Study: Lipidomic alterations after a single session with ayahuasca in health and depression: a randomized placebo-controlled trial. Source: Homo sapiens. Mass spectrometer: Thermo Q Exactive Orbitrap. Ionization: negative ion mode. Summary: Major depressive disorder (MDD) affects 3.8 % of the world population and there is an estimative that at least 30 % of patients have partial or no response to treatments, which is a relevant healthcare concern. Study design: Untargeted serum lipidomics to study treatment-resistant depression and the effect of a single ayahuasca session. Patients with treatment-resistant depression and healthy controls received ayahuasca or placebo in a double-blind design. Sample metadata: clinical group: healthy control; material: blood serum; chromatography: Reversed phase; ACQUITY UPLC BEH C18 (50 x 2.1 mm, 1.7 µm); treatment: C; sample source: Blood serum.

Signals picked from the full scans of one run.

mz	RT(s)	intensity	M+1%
523.001	115	5.0e5	-
574.994	115	5.0e5	-
526.988	115	4.8e5	-
656.997	115	4.3e5	-
686.958	115	4.3e5	-
364.978	115	4.1e5	-
605.004	115	3.8e5	-
739.000	115	3.6e5	-
582.973	115	3.6e5	34
492.990	115	3.5e5	-
591.025	115	3.4e5	-
276.992	115	3.1e5	-
255.960	115	3.0e5	-
194.989	115	3.0e5	-
317.161	115	2.3e5	-
225.994	115	2.3e5	-
241.108	115	2.3e5	-
348.966	115	2.1e5	-
768.961	115	2.0e5	-
413.003	115	2.0e5	-
709.021	115	1.6e5	-
287.045	115	1.6e5	-
388.984	115	1.6e5	-
314.982	115	1.6e5	-
690.995	115	1.5e5	-
399.039	115	1.5e5	-
155.032	115	1.4e5	-
431.228	115	1.4e5	-
359.171	115	1.3e5	-
137.025	115	1.3e5	-
459.260	115	1.3e5	-
415.234	115	1.2e5	-
375.203	115	1.2e5	-
299.150	115	1.2e5	-
149.009	115	1.2e5	-
171.027	115	1.2e5	-
475.255	115	1.2e5	-
660.842	115	1.1e5	-
337.236	115	1.0e5	-
415.197	115	1.0e5	-
